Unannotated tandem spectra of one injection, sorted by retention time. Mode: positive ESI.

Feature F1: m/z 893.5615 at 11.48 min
* 539.240|100
* 540.244|39
* 541.242|6
* 615.257|22
* 616.261|8
* 893.558|27

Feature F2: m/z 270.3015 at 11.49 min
* 83.052|3
* 85.069|2
* 114.098|2
* 184.183|2
* 186.201|35
* 187.206|4
* 188.208|2
* 226.234|12
* 268.244|5
* 270.302|100

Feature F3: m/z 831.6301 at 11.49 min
* 173.131|14
* 226.934|26
* 285.081|14
* 338.178|16
* 355.186|21
* 429.326|13
* 513.421|13
* 607.356|23
* 719.469|23
* 720.467|26
* 812.634|18
* 828.632|58
* 829.647|100
* 830.108|31

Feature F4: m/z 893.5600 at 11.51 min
* 539.240|100
* 540.242|38
* 541.245|7
* 615.258|19
* 616.263|7
* 893.562|24

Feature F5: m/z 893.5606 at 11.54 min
* 539.240|100
* 540.243|37
* 541.247|7
* 615.257|19
* 616.261|7
* 893.559|25

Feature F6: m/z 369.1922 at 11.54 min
* 95.053|6
* 179.046|13
* 181.064|6
* 191.090|7
* 197.058|8
* 211.083|7
* 255.104|7
* 277.133|7
* 325.137|6
* 351.190|6
* 353.161|7
* 367.173|10
* 367.205|8
* 369.195|100

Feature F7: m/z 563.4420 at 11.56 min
* 149.071|3
* 161.112|4
* 226.933|5
* 264.255|4
* 282.262|3
* 304.246|15
* 307.191|8
* 309.205|6
* 310.297|4
* 560.376|3
* 560.511|39
* 561.391|10
* 561.502|13
* 563.444|100

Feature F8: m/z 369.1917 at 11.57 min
* 179.040|6
* 183.041|8
* 197.059|6
* 221.100|5
* 309.156|7
* 322.095|5
* 337.158|8
* 367.159|8
* 367.200|5
* 369.193|100

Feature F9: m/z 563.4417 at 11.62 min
* 156.967|5
* 282.269|14
* 293.124|8
* 304.253|9
* 307.198|10
* 309.303|5
* 498.280|5
* 560.375|6
* 560.514|66
* 561.253|5
* 561.354|13
* 561.396|12
* 561.489|29
* 563.441|100

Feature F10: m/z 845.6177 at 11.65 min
* 279.073|6
* 280.081|2
* 297.086|8
* 298.093|2
* 673.463|2
* 674.467|3
* 733.493|4
* 734.488|2
* 775.572|2
* 785.599|6
* 786.594|2
* 842.654|15
* 843.655|10
* 845.617|100

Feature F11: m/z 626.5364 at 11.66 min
* 84.995|27
* 99.013|8
* 311.209|11
* 353.157|4
* 371.253|9
* 541.005|8
* 606.620|4
* 607.627|4
* 623.029|35
* 623.527|6
* 624.028|8
* 624.388|4
* 624.527|6
* 626.537|100

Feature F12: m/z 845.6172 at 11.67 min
* 207.085|2
* 217.066|2
* 235.082|2
* 279.072|8
* 297.085|5
* 673.469|4
* 674.473|2
* 733.491|4
* 735.490|2
* 785.602|5
* 786.600|4
* 842.649|11
* 843.656|9
* 845.616|100

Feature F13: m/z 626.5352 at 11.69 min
* 84.994|14
* 99.014|14
* 123.017|4
* 144.078|4
* 237.096|4
* 311.213|16
* 355.064|4
* 357.195|4
* 623.033|41
* 623.379|6
* 623.516|5
* 624.035|6
* 624.517|5
* 626.535|100

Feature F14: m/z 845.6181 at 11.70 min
* 279.075|11
* 281.081|2
* 297.085|4
* 298.089|1
* 445.228|1
* 673.464|4
* 733.489|4
* 785.596|8
* 786.597|3
* 787.605|1
* 841.692|2
* 842.653|12
* 843.656|12
* 845.617|100

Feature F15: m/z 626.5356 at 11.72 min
* 84.995|11
* 99.013|6
* 121.074|7
* 123.091|3
* 291.143|4
* 311.096|3
* 311.216|6
* 606.626|4
* 623.031|17
* 623.543|4
* 624.036|12
* 624.303|3
* 624.500|4
* 626.536|100

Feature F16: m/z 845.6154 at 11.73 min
* 235.077|2
* 261.062|2
* 279.072|12
* 297.084|9
* 298.088|2
* 355.173|2
* 673.471|4
* 674.467|2
* 733.487|5
* 785.604|9
* 786.603|3
* 842.653|12
* 843.654|6
* 845.616|100

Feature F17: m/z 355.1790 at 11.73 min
* 123.010|7
* 181.062|6
* 273.006|5
* 300.315|34
* 353.137|7
* 353.165|10
* 353.202|7
* 355.181|100

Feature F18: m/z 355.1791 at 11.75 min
* 218.062|5
* 221.095|4
* 223.082|7
* 295.140|7
* 300.319|16
* 352.342|4
* 353.135|6
* 353.180|5
* 355.178|100

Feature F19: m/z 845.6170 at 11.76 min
* 233.067|3
* 251.080|2
* 279.074|11
* 280.078|2
* 297.086|9
* 355.177|2
* 673.497|3
* 709.561|3
* 733.496|2
* 785.592|7
* 786.604|3
* 842.657|5
* 843.655|4
* 845.616|100

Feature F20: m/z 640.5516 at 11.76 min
* 84.995|11
* 121.072|3
* 177.140|9
* 195.152|6
* 239.111|3
* 261.090|3
* 297.192|29
* 311.279|3
* 606.623|3
* 637.535|7
* 637.702|5
* 638.468|3
* 638.534|26
* 640.552|100

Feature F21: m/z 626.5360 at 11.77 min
* 84.994|16
* 99.012|10
* 123.017|4
* 239.219|6
* 257.229|5
* 311.213|9
* 355.058|5
* 370.293|5
* 606.612|5
* 623.031|28
* 623.383|7
* 624.030|9
* 624.563|8
* 626.535|100

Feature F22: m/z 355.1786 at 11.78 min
* 83.052|5
* 233.099|5
* 340.191|4
* 353.158|14
* 355.178|100

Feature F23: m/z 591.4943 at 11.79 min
* 133.078|3
* 158.940|3
* 309.209|5
* 335.247|38
* 336.249|11
* 349.153|4
* 363.279|18
* 364.281|4
* 519.293|3
* 587.540|3
* 588.550|24
* 589.397|7
* 589.557|3
* 591.493|100

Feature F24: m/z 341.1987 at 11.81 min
* 147.055|7
* 149.070|9
* 183.043|6
* 203.124|6
* 204.041|8
* 209.062|7
* 301.126|5
* 339.177|18
* 341.198|100

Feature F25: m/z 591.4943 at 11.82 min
* 310.299|5
* 335.245|67
* 336.252|7
* 337.260|4
* 363.278|4
* 364.283|3
* 588.551|21
* 589.283|3
* 589.427|6
* 589.550|4
* 591.496|100

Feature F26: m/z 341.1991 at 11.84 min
* 204.040|8
* 209.057|6
* 250.127|6
* 297.319|5
* 339.177|10
* 341.200|100

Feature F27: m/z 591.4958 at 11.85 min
* 175.005|3
* 217.100|3
* 226.942|3
* 309.310|3
* 310.302|4
* 335.247|66
* 336.249|11
* 337.153|3
* 379.164|3
* 588.554|25
* 589.416|12
* 589.486|7
* 589.557|6
* 591.494|100

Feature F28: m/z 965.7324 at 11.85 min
* 274.259|1
* 309.266|4
* 310.267|2
* 539.238|1
* 894.583|1
* 962.774|1
* 965.735|100

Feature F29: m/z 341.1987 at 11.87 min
* 223.082|6
* 281.118|6
* 339.179|32
* 341.200|100

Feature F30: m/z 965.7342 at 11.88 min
* 540.245|2
* 965.732|100

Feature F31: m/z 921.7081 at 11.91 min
* 226.936|1
* 309.270|1
* 310.274|1
* 537.229|1
* 583.203|1
* 621.272|2
* 622.273|1
* 625.226|1
* 639.284|2
* 640.291|2
* 645.267|1
* 918.572|1
* 919.651|1
* 921.705|100

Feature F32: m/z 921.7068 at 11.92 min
* 309.266|2
* 310.271|1
* 355.194|1
* 566.251|1
* 621.280|1
* 622.279|1
* 639.282|1
* 640.289|1
* 645.268|1
* 805.670|1
* 917.587|1
* 918.579|1
* 919.591|1
* 921.706|100

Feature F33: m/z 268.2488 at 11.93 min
* 81.036|10
* 83.052|11
* 100.083|8
* 109.072|9
* 114.100|6
* 162.077|6
* 186.202|85
* 226.235|100
* 227.240|15
* 268.249|14

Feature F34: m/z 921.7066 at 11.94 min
* 309.269|2
* 310.269|1
* 537.219|1
* 566.255|1
* 613.242|1
* 625.225|1
* 626.226|1
* 639.273|1
* 640.280|1
* 645.275|1
* 917.750|1
* 918.590|1
* 919.691|1
* 921.706|100

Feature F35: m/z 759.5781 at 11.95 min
* 255.200|1
* 373.194|1
* 423.185|1
* 517.301|1
* 535.326|3
* 647.451|11
* 648.451|5
* 649.473|1
* 739.575|1
* 756.507|1
* 756.570|2
* 756.619|1
* 757.580|6
* 759.579|100

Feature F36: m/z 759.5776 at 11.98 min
* 347.247|1
* 349.191|1
* 377.223|1
* 423.193|1
* 535.321|3
* 536.312|1
* 536.340|1
* 592.498|1
* 647.453|12
* 648.458|5
* 649.456|1
* 756.562|1
* 757.578|4
* 759.578|100

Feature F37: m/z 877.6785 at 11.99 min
* 226.936|1
* 309.267|1
* 310.271|2
* 535.264|1
* 593.271|3
* 594.274|8
* 595.278|12
* 596.285|4
* 811.470|2
* 873.575|2
* 874.589|3
* 874.684|1
* 875.587|2
* 877.680|100

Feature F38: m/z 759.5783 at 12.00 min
* 163.056|1
* 255.199|1
* 349.191|1
* 423.189|1
* 517.304|1
* 535.321|4
* 536.331|1
* 647.451|13
* 648.452|4
* 649.463|1
* 756.626|1
* 757.587|3
* 759.578|100

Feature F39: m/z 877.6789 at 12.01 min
* 309.268|1
* 535.251|1
* 593.267|1
* 594.278|4
* 595.274|4
* 596.281|3
* 811.475|1
* 812.460|1
* 873.584|1
* 874.584|2
* 874.679|1
* 875.582|1
* 875.681|1
* 877.679|100

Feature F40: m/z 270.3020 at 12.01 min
* 69.032|3
* 102.097|3
* 148.064|3
* 149.106|2
* 184.185|7
* 186.201|30
* 187.207|5
* 204.042|2
* 226.236|32
* 227.242|7
* 254.231|3
* 268.248|6
* 270.301|100

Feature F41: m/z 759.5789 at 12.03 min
* 331.172|1
* 349.191|3
* 423.191|1
* 535.323|5
* 536.326|2
* 647.451|15
* 648.455|6
* 649.450|1
* 756.559|1
* 756.612|1
* 757.397|1
* 757.579|3
* 757.664|1
* 759.579|100

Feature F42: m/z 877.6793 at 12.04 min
* 179.084|1
* 309.266|1
* 310.267|1
* 355.174|1
* 594.274|2
* 595.283|3
* 811.460|3
* 812.473|1
* 873.590|1
* 873.703|1
* 874.577|1
* 875.610|1
* 875.667|1
* 877.680|100

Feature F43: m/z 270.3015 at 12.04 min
* 154.137|2
* 159.093|3
* 184.186|3
* 186.201|49
* 187.202|3
* 226.236|27
* 227.240|6
* 230.120|3
* 254.231|3
* 270.302|100

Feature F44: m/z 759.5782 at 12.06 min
* 149.108|1
* 349.189|2
* 423.195|1
* 447.266|1
* 517.317|1
* 535.321|2
* 536.328|1
* 647.450|12
* 648.455|7
* 649.455|1
* 756.615|1
* 757.379|1
* 757.579|7
* 759.579|100

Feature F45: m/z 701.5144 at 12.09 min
* 226.934|4
* 293.124|96
* 294.129|16
* 317.162|6
* 359.286|6
* 699.536|9
* 701.515|100

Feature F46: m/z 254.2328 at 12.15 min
* 69.034|14
* 83.050|5
* 98.067|4
* 100.080|9
* 109.048|5
* 109.074|5
* 114.100|9
* 128.119|6
* 193.173|5
* 210.200|7
* 212.219|100
* 213.219|10
* 254.232|20

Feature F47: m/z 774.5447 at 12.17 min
* 120.938|35
* 145.973|9
* 163.986|79
* 184.053|32
* 307.286|25
* 463.217|21
* 611.543|12
* 633.521|40
* 634.525|26
* 731.501|99
* 732.503|55
* 733.508|12
* 772.576|28
* 774.546|100

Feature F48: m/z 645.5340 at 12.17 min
* 262.239|11
* 264.255|79
* 265.258|16
* 280.251|36
* 281.255|8
* 500.480|17
* 501.485|6
* 502.495|100
* 503.499|38
* 504.504|7
* 518.491|17
* 519.493|7
* 520.507|100
* 521.509|40

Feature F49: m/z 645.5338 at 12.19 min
* 262.239|13
* 264.254|83
* 265.257|18
* 280.251|34
* 281.255|7
* 500.480|17
* 501.481|7
* 502.495|100
* 503.498|41
* 504.502|7
* 518.491|17
* 519.494|7
* 520.506|100
* 521.509|37

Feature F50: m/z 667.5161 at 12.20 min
* 129.977|20
* 147.989|100
* 158.940|6
* 226.933|10
* 540.474|14
* 541.478|7
* 542.489|80
* 543.490|33
* 558.483|16
* 559.487|6
* 560.499|81
* 561.503|35
* 665.502|21
* 667.516|92

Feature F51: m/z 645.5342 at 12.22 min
* 262.238|15
* 264.254|71
* 265.258|15
* 280.250|30
* 281.253|6
* 500.479|22
* 501.483|8
* 502.495|87
* 503.499|34
* 518.490|21
* 519.492|7
* 520.506|100
* 521.510|38
* 522.514|8

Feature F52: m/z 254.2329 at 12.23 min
* 83.053|8
* 95.054|4
* 97.070|5
* 114.098|8
* 123.089|5
* 128.118|6
* 210.201|5
* 212.219|100
* 213.222|10
* 254.233|14

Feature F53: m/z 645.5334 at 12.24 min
* 262.239|20
* 264.254|81
* 265.257|15
* 280.250|37
* 281.253|7
* 500.479|23
* 501.483|10
* 502.495|98
* 503.499|36
* 504.503|7
* 518.490|25
* 519.492|8
* 520.506|100
* 521.509|38

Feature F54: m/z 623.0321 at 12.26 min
* 289.930|4
* 331.944|10
* 351.947|5
* 393.963|18
* 413.972|9
* 415.966|11
* 455.982|12
* 457.977|4
* 475.990|13
* 477.985|28
* 540.004|70
* 541.006|11
* 558.015|25
* 623.032|100

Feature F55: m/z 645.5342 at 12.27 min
* 262.239|19
* 264.254|80
* 265.257|15
* 280.250|41
* 281.254|7
* 500.480|27
* 501.485|11
* 502.495|100
* 503.498|39
* 504.503|6
* 518.489|26
* 519.492|11
* 520.506|96
* 521.510|39

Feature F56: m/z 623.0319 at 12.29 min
* 289.931|5
* 329.948|4
* 331.945|8
* 351.951|8
* 393.964|15
* 413.971|11
* 415.969|9
* 455.982|13
* 475.989|16
* 477.985|33
* 540.005|79
* 541.004|8
* 558.015|25
* 623.032|100

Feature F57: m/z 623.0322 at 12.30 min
* 289.931|6
* 331.944|9
* 351.950|7
* 393.963|18
* 413.971|13
* 415.966|10
* 455.984|15
* 457.981|5
* 475.990|17
* 477.986|29
* 540.004|87
* 541.007|11
* 558.016|25
* 623.032|100

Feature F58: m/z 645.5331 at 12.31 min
* 262.237|25
* 264.255|83
* 265.258|16
* 280.250|42
* 500.479|24
* 501.481|16
* 502.496|100
* 503.499|46
* 504.499|8
* 518.490|28
* 519.495|12
* 520.506|96
* 521.509|43
* 522.512|10

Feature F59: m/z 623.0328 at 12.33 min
* 331.943|7
* 351.950|6
* 353.945|4
* 393.964|18
* 413.972|10
* 415.966|11
* 455.982|18
* 457.976|5
* 475.989|17
* 477.985|30
* 540.004|77
* 541.006|10
* 558.015|28
* 623.032|100

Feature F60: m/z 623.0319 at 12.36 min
* 289.929|5
* 331.944|9
* 351.950|6
* 393.963|19
* 413.970|12
* 415.966|13
* 455.982|17
* 457.982|5
* 475.989|20
* 477.985|30
* 540.004|85
* 541.009|10
* 558.015|25
* 623.032|100

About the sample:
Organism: Sarcophyton glaucum
Instrument: maXis
Latitude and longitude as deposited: 7.54 N, 134.47 E
Extract: dichloromethane-methanol (1:1)
Genotype: clade D
Material: soft coral tissue, dried
Method: C18 reverse phase, ESI positive, maXis
Dataset: Sarcophyton coral samples from Palau
